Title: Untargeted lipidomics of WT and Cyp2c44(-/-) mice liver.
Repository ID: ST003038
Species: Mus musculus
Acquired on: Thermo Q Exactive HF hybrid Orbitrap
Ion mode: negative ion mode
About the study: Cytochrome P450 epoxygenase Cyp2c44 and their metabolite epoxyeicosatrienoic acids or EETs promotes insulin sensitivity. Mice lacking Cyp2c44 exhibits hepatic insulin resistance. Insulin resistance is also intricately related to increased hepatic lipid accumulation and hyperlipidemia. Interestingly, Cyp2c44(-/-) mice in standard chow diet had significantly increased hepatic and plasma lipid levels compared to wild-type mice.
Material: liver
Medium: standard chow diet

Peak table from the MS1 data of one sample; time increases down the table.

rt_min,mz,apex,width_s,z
6.50,680.416,5.6e5,4,-
6.50,359.172,5.6e5,6,-
6.50,301.130,5.5e5,7,-
6.50,373.188,5.5e5,6,-
6.50,840.505,5.4e5,5,-
6.50,625.469,5.3e5,8,-
6.50,461.240,5.3e5,7,-
6.50,886.509,5.2e5,7,-
6.50,857.499,5.1e5,7,-
6.50,545.333,5.0e5,7,-
6.50,431.229,4.9e5,6,-
6.50,718.431,4.8e5,7,-
6.50,521.422,4.8e5,7,-
6.50,672.389,4.7e5,6,-
6.50,441.359,4.7e5,3,-
6.50,697.526,4.6e5,7,-
6.50,473.283,4.4e5,8,-
6.50,660.390,4.3e5,7,-
6.50,667.515,4.3e5,9,-
6.50,417.178,4.2e5,7,-
6.50,383.317,4.2e5,6,-
6.50,681.421,4.2e5,6,-
6.50,429.287,4.1e5,9,-
6.50,299.187,4.0e5,6,-
6.50,401.182,3.9e5,6,-
6.50,359.136,3.8e5,6,-
6.50,391.198,3.8e5,4,-
6.50,649.504,3.7e5,6,-
6.50,259.082,3.6e5,9,-
6.50,457.282,3.6e5,6,-
6.50,391.162,3.5e5,6,-
6.50,475.219,3.4e5,6,-
6.50,423.349,3.3e5,6,-
6.50,453.286,3.3e5,4,-
6.50,635.490,3.3e5,7,-
6.50,918.498,3.2e5,6,-
6.50,327.146,3.1e5,8,-
6.50,723.542,3.0e5,8,-
6.50,213.077,3.0e5,21,-
6.50,269.103,3.0e5,7,-
6.50,713.521,3.0e5,7,-
6.50,355.250,3.0e5,8,-
6.50,737.558,2.9e5,8,-
6.50,245.067,2.9e5,9,-
6.50,709.526,2.9e5,8,-
6.50,289.093,2.9e5,8,-
6.50,399.167,2.8e5,8,-
6.50,577.448,2.8e5,9,-
6.50,257.140,2.8e5,18,-
6.50,711.542,2.6e5,8,-
6.50,800.472,2.6e5,8,-
6.50,227.093,2.6e5,44,-
6.50,541.448,2.6e5,8,-
6.50,243.124,2.5e5,9,-
6.50,533.422,2.4e5,8,-
6.50,549.417,2.4e5,6,-
6.50,311.224,2.4e5,9,-
6.50,739.537,2.3e5,8,-
6.50,685.525,2.3e5,27,-
6.52,403.271,1.2e6,4,-
6.52,273.098,1.2e6,10,-
6.52,833.499,1.2e6,4,1
6.52,499.328,1.1e6,6,1
6.52,624.388,9.9e5,7,1
6.52,553.448,9.8e5,8,1
6.52,437.364,9.7e5,6,-
6.52,565.447,9.5e5,7,1
6.52,535.437,9.3e5,8,1
6.52,231.088,8.8e5,19,-
6.52,283.192,8.7e5,7,-
6.52,475.292,8.4e5,5,-
6.52,289.130,8.0e5,8,-
6.52,870.516,7.6e5,7,1
6.52,329.161,7.5e5,6,-
6.52,455.302,7.4e5,6,-
6.52,694.430,7.2e5,6,1
6.52,897.493,7.2e5,9,1
6.52,515.323,7.2e5,6,-
6.52,317.125,6.7e5,8,-
6.52,623.489,6.7e5,7,-
6.52,287.114,6.6e5,8,-
6.52,403.198,6.6e5,6,-
6.52,257.103,6.6e5,9,-
6.52,931.519,6.2e5,6,-
6.52,809.481,6.2e5,9,-
6.52,467.302,6.2e5,6,-
6.52,273.135,6.0e5,14,-
6.52,625.504,5.9e5,7,-
6.52,315.146,5.9e5,7,-
6.52,679.515,5.7e5,6,-
6.52,579.463,5.5e5,7,-
6.52,639.484,5.5e5,9,-
6.52,215.093,5.3e5,76,-
6.52,453.360,5.3e5,6,-
6.52,259.119,5.3e5,90,-
6.52,507.405,5.2e5,7,-
6.52,387.204,5.1e5,6,-
6.52,389.183,5.0e5,7,-
6.52,868.498,5.0e5,7,-
6.52,638.404,4.9e5,7,-
6.52,425.292,4.9e5,7,-
6.52,527.432,4.8e5,16,-
6.52,824.473,4.7e5,8,-
6.52,433.209,4.7e5,5,-
6.52,303.109,4.6e5,7,-
6.52,569.443,4.6e5,7,-
6.52,299.114,4.6e5,8,-
6.52,730.431,4.5e5,8,-
6.52,317.161,4.4e5,7,-
6.52,412.316,4.3e5,23,-
6.52,271.119,4.3e5,9,-
6.52,665.500,4.3e5,7,-
6.52,357.156,4.3e5,6,-
6.52,471.298,4.2e5,6,-
6.52,483.370,4.2e5,7,-
6.52,637.504,4.1e5,6,-
6.52,285.099,4.1e5,7,-
6.52,368.281,4.1e5,4,-
6.52,343.140,4.1e5,8,-
6.52,447.225,3.9e5,5,-
6.52,373.151,3.9e5,6,-
6.52,431.193,3.9e5,6,-
6.52,299.260,3.9e5,6,-
6.52,425.328,3.9e5,9,-
6.52,415.198,3.8e5,9,-
6.52,607.457,3.8e5,8,-
6.52,347.136,3.8e5,6,-
6.52,683.510,3.8e5,8,-
6.52,653.499,3.7e5,7,-
6.52,397.333,3.7e5,7,-
6.52,597.474,3.7e5,7,-
6.52,341.270,3.7e5,9,-
6.52,243.088,3.7e5,7,-
6.52,387.167,3.7e5,7,-
6.52,327.255,3.6e5,7,-
6.52,844.496,3.6e5,7,-
6.52,624.353,3.6e5,7,-
6.52,681.494,3.6e5,8,-
6.52,850.492,3.6e5,6,-
6.52,331.177,3.6e5,6,-
6.52,333.156,3.5e5,7,-
6.52,417.214,3.5e5,6,-
6.52,329.125,3.5e5,7,-
6.52,477.236,3.5e5,7,-
6.52,309.175,3.4e5,4,-
6.52,371.172,3.4e5,7,-
6.52,299.151,3.4e5,7,-
6.52,343.177,3.3e5,6,-
6.52,375.203,3.3e5,6,-
6.52,513.452,3.3e5,7,-
6.52,459.224,3.3e5,6,-
6.52,587.380,3.3e5,7,-
6.52,275.114,3.3e5,9,-
6.52,241.108,3.2e5,8,-
6.52,347.172,3.2e5,8,-
6.52,315.109,3.2e5,8,-
6.52,963.510,3.2e5,16,-
6.52,814.487,3.2e5,8,-
6.52,593.443,3.2e5,7,-
6.52,229.072,3.1e5,7,-
6.52,303.146,3.1e5,8,-
6.52,301.094,3.1e5,9,-
6.52,494.325,3.1e5,9,-
6.52,517.339,3.1e5,7,-
6.52,695.510,3.0e5,18,-
6.52,651.484,3.0e5,8,-
6.52,285.135,3.0e5,7,-
6.52,275.150,3.0e5,8,-
6.52,429.213,2.9e5,7,-
6.52,271.083,2.9e5,7,-
6.52,357.193,2.9e5,7,-
6.52,333.120,2.8e5,8,-
6.52,693.531,2.8e5,9,-
6.52,261.098,2.8e5,9,-
6.52,283.119,2.7e5,9,-
6.52,641.500,2.7e5,8,-
6.52,241.072,2.6e5,7,-
6.52,591.463,2.6e5,8,-
6.52,385.188,2.6e5,16,-
6.52,355.287,2.5e5,6,-
6.52,563.432,2.4e5,9,-
6.52,361.187,2.4e5,8,-
6.52,297.135,2.4e5,9,-
6.52,315.182,2.4e5,8,-
6.52,345.120,2.4e5,10,-
6.52,669.494,2.4e5,17,-
6.52,215.057,2.1e5,18,-
6.52,859.479,2.1e5,10,-
6.54,481.427,8.2e5,5,-
6.54,435.252,6.4e5,6,-
6.54,215.010,6.2e5,138,-
6.54,876.561,5.0e5,23,-
6.54,467.411,4.8e5,8,-
6.54,981.518,4.7e5,11,1
6.54,443.266,4.4e5,5,-
6.54,247.083,2.6e5,9,-
6.54,424.157,2.4e5,6,-
6.54,203.056,2.2e5,18,-
6.54,217.072,2.1e5,30,-
6.54,217.108,1.8e5,51,-
